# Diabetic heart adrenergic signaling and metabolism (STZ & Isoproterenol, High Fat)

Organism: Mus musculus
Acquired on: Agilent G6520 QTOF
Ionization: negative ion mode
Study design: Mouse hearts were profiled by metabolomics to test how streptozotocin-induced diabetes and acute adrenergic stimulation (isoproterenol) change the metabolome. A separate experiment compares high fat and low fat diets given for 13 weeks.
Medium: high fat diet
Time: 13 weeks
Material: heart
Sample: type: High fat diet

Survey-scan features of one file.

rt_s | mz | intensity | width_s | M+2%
477 | 514.260 | 3.1e3 | 16 | -
477 | 622.515 | 1.1e3 | 11 | -
477 | 684.565 | 1.1e3 | 49 | -
478 | 289.039 | 1.0e3 | 5 | -
479 | 790.501 | 1.7e3 | 31 | -
479 | 284.251 | 1.3e3 | 21 | -
479 | 635.183 | 1.2e3 | 74 | -
479 | 909.515 | 9.8e2 | 26 | -
480 | 147.037 | 1.6e3 | 9 | -
480 | 798.505 | 1.6e3 | 51 | -
481 | 329.220 | 2.5e3 | 32 | -
481 | 122.958 | 1.2e3 | 37 | -
481 | 832.527 | 1.0e3 | 24 | -
482 | 870.538 | 3.3e3 | 51 | -
482 | 806.493 | 1.0e3 | 8 | -
483 | 896.549 | 1.1e3 | 51 | -
483 | 206.036 | 9.3e2 | 7 | -
483 | 726.509 | 9.2e2 | 39 | -
484 | 421.206 | 2.0e3 | 87 | -
484 | 1121.975 | 9.4e2 | 39 | -
484 | 829.502 | 8.4e2 | 5 | -
484 | 386.900 | 8.4e2 | 12 | -
485 | 832.542 | 9.1e2 | 21 | -
486 | 894.555 | 5.1e3 | 43 | -
486 | 328.947 | 2.6e3 | 9 | -
486 | 909.511 | 1.0e3 | 8 | -
487 | 183.951 | 3.6e3 | 17 | -
488 | 965.964 | 1.6e3 | 95 | -
488 | 622.929 | 8.6e2 | 7 | -
489 | 328.945 | 2.8e3 | 14 | -
489 | 881.534 | 2.4e3 | 31 | -
489 | 475.937 | 1.6e3 | 13 | -
489 | 330.947 | 1.5e3 | 14 | -
489 | 807.959 | 1.4e3 | 290 | -
489 | 116.954 | 1.2e3 | 45 | -
489 | 931.545 | 1.1e3 | 36 | -
489 | 865.542 | 9.9e2 | 61 | -
489 | 477.933 | 8.7e2 | 13 | -
490 | 600.469 | 3.3e3 | 36 | 13
490 | 959.559 | 1.5e3 | 9 | -
490 | 130.068 | 8.4e2 | 9 | -
491 | 580.947 | 1.6e3 | 15 | -
491 | 836.973 | 1.4e3 | 13 | 33
491 | 236.077 | 1.0e3 | 16 | -
491 | 466.104 | 8.5e2 | 9 | -
491 | 858.950 | 8.4e2 | 12 | -
492 | 562.493 | 3.8e3 | 33 | -
492 | 711.956 | 2.0e3 | 11 | 36
492 | 433.953 | 1.8e3 | 13 | -
492 | 871.536 | 1.6e3 | 37 | -
492 | 622.516 | 1.4e3 | 25 | -
492 | 830.496 | 1.0e3 | 12 | -
493 | 410.109 | 1.7e3 | 27 | -
493 | 310.980 | 1.2e3 | 25 | -
493 | 830.966 | 1.2e3 | 15 | -
493 | 390.149 | 1.0e3 | 13 | -
493 | 227.190 | 8.6e2 | 6 | -
494 | 599.474 | 3.3e3 | 36 | -
494 | 558.964 | 2.4e3 | 18 | 31
494 | 418.982 | 1.8e3 | 22 | -
494 | 628.147 | 1.6e3 | 10 | -
494 | 145.979 | 1.2e3 | 28 | -
494 | 909.526 | 1.0e3 | 25 | -
494 | 241.962 | 9.9e2 | 13 | -
494 | 288.960 | 9.2e2 | 35 | -
495 | 933.564 | 1.4e3 | 48 | -
495 | 816.991 | 1.2e3 | 19 | -
495 | 292.970 | 1.1e3 | 23 | -
496 | 286.962 | 4.9e3 | 31 | -
496 | 237.077 | 3.9e3 | 69 | -
496 | 961.986 | 8.8e2 | 17 | -
497 | 940.003 | 2.4e3 | 19 | 43
497 | 808.981 | 1.6e3 | 12 | -
497 | 689.982 | 1.3e3 | 18 | -
497 | 227.187 | 1.0e3 | 14 | -
498 | 814.994 | 3.8e3 | 18 | -
498 | 872.503 | 2.8e3 | 46 | 28
498 | 401.928 | 9.8e2 | 19 | -
499 | 907.548 | 1.9e3 | 35 | -
499 | 830.474 | 1.1e3 | 16 | -
500 | 423.076 | 3.4e3 | 20 | -
500 | 202.096 | 1.7e3 | 15 | -
500 | 1190.024 | 1.1e3 | 8 | -
500 | 669.998 | 1.0e3 | 29 | -
501 | 536.984 | 2.8e3 | 55 | -
501 | 808.986 | 1.7e3 | 18 | -
501 | 882.536 | 1.2e3 | 27 | -
501 | 422.078 | 1.1e3 | 12 | -
501 | 790.508 | 9.6e2 | 13 | -
502 | 341.068 | 1.7e3 | 12 | -
502 | 353.214 | 8.9e2 | 14 | -
503 | 192.053 | 2.7e3 | 15 | -
503 | 503.021 | 1.5e3 | 8 | -
503 | 1190.041 | 1.3e3 | 7 | -
503 | 933.998 | 9.6e2 | 21 | -
503 | 327.218 | 8.8e2 | 11 | -
503 | 875.514 | 8.4e2 | 20 | -
504 | 787.006 | 2.1e3 | 45 | -
504 | 912.017 | 1.3e3 | 47 | -
505 | 777.522 | 1.1e3 | 13 | -
